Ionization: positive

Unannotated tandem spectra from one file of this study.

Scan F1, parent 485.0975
- large: 254.045
- medium: 85.029,118.087,163.061,365.109,463.120,485.101
- small: 74.061,80.949,84.045,84.960,90.056,104.108,120.067,127.040,145.050,147.114,148.061,175.120,203.054,255.048,325.116,366.113,383.119,412.126

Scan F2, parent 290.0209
- large: 248.037,254.045
- medium: 102.129,116.072,118.087,143.082
- small: 58.066,74.061,84.045,84.960,104.108,147.114,175.120,249.040,255.048

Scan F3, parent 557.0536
- large: 210.081,232.063
- medium: 441.136
- small: 59.050,70.066,88.076,100.076,123.012,211.084,233.066,248.037,254.045

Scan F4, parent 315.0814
- large: 248.037,254.045
- medium: 102.129,116.072,118.087
- small: 58.066,74.061,84.045,84.960,104.108,129.104,147.114,175.120,249.040,255.048

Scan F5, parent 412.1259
- large: 232.063
- small: 233.066,248.037,254.045

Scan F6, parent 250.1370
- large: 84.960
- medium: 68.983,84.082,155.902,229.906
- small: 57.071,70.066,72.082,84.045,85.084,102.128,110.072,129.103,185.913,203.905

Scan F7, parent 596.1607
- large: 254.045,527.165
- medium: 85.029,118.087,163.061,365.109,463.120,485.101
- small: 74.061,80.949,84.045,84.960,90.056,104.108,120.067,127.040,145.050,147.114,148.061,175.120,203.054,255.048,325.116,366.113,383.119,412.126,574.184

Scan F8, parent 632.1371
- large: 248.037,254.045
- medium: 116.072,118.087,143.082,463.120,485.101
- small: 58.066,74.061,84.045,84.960,104.108,147.114,175.120,249.040,255.048,412.126,574.184

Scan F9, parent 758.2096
- large: 254.045,527.165
- medium: 85.029,118.087,163.061,365.109,485.101,689.218
- small: 74.061,80.949,82.946,84.960,90.056,104.108,120.067,127.040,145.050,147.114,148.061,175.120,203.054,255.048,325.116,366.113,383.119,412.126,574.184,716.158

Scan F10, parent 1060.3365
- large: 248.036
- medium: 102.128,116.072,143.082,254.045,463.119
- small: 84.960,104.108,118.087,145.996,147.113,160.098,175.120,249.040,250.035,485.102,672.192

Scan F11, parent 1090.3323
- large: 210.081,232.063
- medium: 441.137
- small: 59.050,70.066,88.076,100.076,123.012,211.084,233.066

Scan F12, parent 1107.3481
- large: 248.036
- medium: 116.072,143.082,254.045,463.119,527.164
- small: 84.960,85.029,104.108,118.087,145.996,147.113,148.060,160.098,163.061,175.120,249.040,250.035,365.109,485.102,672.192,689.216

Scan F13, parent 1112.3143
- large: 232.063
- small: 233.066,248.036

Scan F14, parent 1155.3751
- large: 232.063
- small: 233.066,248.036

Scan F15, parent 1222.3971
- large: 116.072,143.082,254.045,463.119
- medium: 118.087,163.061,365.109,485.102,527.164,672.192,689.216
- small: 74.061,80.949,85.029,104.108,110.073,117.076,144.086,145.050,145.996,147.113,148.060,175.120,203.053,255.048,325.124,574.183,851.275

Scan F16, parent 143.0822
- large: 59.050,88.076,100.076,123.012
- small: 68.050,89.078,116.072,143.082

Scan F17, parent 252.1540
- large: 84.960
- medium: 68.983,84.082,155.902,229.906
- small: 57.071,66.020,70.066,72.082,84.045,85.084,102.128,110.072,129.103,185.913,203.905

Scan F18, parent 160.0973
- large: 144.994
- medium: 116.072,143.082
- small: 68.050,104.108,129.067,145.996,160.098

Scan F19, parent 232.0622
- large: 210.081,232.063
- small: 59.050,70.066,88.076,100.076,123.012,211.084

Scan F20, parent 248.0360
- large: 210.081,232.063
- small: 59.050,70.066,88.076,100.076,123.012,211.084,233.066

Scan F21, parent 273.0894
- large: 210.081
- medium: 232.063
- small: 59.050,70.066,88.076,100.076,123.012,211.084,233.066

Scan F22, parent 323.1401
- large: 210.081,232.063
- small: 59.050,70.066,88.076,100.076,123.012,211.084,233.066

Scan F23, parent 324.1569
- large: 232.063
- small: 233.066,248.036

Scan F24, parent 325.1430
- large: 210.081,232.063
- small: 59.050,70.066,88.076,100.076,123.012,211.084,233.066

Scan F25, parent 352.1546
- large: 210.081,232.063
- small: 59.050,70.066,88.076,100.076,123.012,211.084,233.066

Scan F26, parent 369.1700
- large: 210.081,232.063
- small: 59.050,70.066,88.076,100.076,123.012,211.084,233.066

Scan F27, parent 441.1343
- large: 210.081
- medium: 232.063,441.137
- small: 59.050,70.066,88.076,100.076,123.012,211.084,233.066,419.154

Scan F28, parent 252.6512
- large: 84.960
- medium: 68.983,84.082,155.902,229.906
- small: 57.071,66.020,70.066,72.082,84.045,85.084,89.061,102.128,110.072,129.103,185.913,203.905

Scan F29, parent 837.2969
- large: 210.081
- medium: 232.063,441.137
- small: 59.050,70.066,88.076,100.076,123.012,210.121,211.083,233.066,419.154,442.139

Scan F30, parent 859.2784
- large: 210.081
- medium: 232.063,441.137
- small: 59.050,70.066,88.076,100.076,123.012,211.084,233.066,419.154,442.139

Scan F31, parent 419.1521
- large: 210.081
- medium: 232.063
- small: 59.050,70.066,88.076,100.076,123.012,211.083,233.066,419.154

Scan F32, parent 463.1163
- large: 248.036
- medium: 102.128,116.072,143.082,254.045,463.119
- small: 84.960,104.108,118.087,145.996,147.113,160.098,175.120,249.040,250.035

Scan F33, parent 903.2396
- large: 248.036
- medium: 102.128,116.072,143.082,254.045,463.119,527.164
- small: 84.960,85.029,104.108,118.087,147.113,148.060,163.061,175.120,249.040,250.035,255.048,365.109,485.102,672.192,689.216

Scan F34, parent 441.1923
- large: 210.081
- medium: 232.063
- small: 59.050,70.066,88.076,100.076,123.012,211.084,233.066,419.154

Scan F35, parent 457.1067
- large: 210.081
- medium: 232.063,441.137
- small: 59.050,70.066,88.076,100.076,123.012,211.084,233.066,419.154,442.139

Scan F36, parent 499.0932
- large: 210.081,232.063
- medium: 441.137
- small: 59.050,70.066,88.076,100.076,123.012,211.084,233.066

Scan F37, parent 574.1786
- large: 232.063
- small: 233.066,248.036

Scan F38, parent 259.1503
- large: 84.960
- medium: 68.983,84.082,155.902,229.906
- small: 66.020,70.066,72.082,84.045,85.084,102.128,110.072,129.103,185.913,203.905

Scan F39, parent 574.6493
- large: 232.063
- small: 70.066,233.066,248.036

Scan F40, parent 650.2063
- large: 210.081
- medium: 232.063,441.137
- small: 59.050,70.066,88.076,100.076,123.012,211.084,233.066,419.154,442.139

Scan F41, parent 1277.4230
- large: 210.081
- medium: 232.063,441.137
- small: 59.050,70.066,88.076,100.076,123.012,211.083,233.066,419.154,442.139

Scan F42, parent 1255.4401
- large: 210.081
- medium: 232.063,441.137
- small: 59.050,70.066,88.076,100.076,123.012,211.083,233.066,419.154,442.139

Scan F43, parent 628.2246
- large: 210.081
- medium: 232.063,441.137
- small: 59.050,70.066,88.076,100.076,123.012,211.083,233.066,419.154,442.139

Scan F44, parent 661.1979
- large: 248.036
- medium: 116.072,143.082,254.045,463.119,527.164
- small: 85.029,104.108,118.087,145.996,147.113,148.060,160.098,163.061,175.120,249.040,255.048,365.109,485.102

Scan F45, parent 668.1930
- large: 210.081
- medium: 232.063,441.137
- small: 59.050,70.066,88.076,100.076,123.012,211.084,233.066,419.154,442.139

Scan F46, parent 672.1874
- large: 232.063
- medium: 441.137
- small: 233.066,248.036

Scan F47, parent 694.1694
- large: 210.081,232.063
- medium: 441.137
- small: 59.050,70.066,88.076,100.076,123.012,211.084,233.066

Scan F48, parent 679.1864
- large: 210.081,232.063
- medium: 441.137
- small: 59.050,70.066,88.076,100.076,123.012,211.084,233.066

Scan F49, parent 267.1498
- large: 84.960
- medium: 68.983,84.082,155.902,229.906
- small: 57.071,66.020,70.066,72.082,84.045,85.084,102.128,110.072,129.103,185.913,203.905

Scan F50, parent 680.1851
- large: 210.081,232.063
- medium: 441.137
- small: 59.050,70.066,88.076,100.076,123.012,211.084,233.066

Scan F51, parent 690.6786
- large: 248.036
- medium: 102.128,116.072,143.082,254.045,463.119,527.164
- small: 84.960,85.029,104.108,118.087,147.113,148.060,163.061,175.120,249.040,250.035,255.048,365.109,485.102,672.192
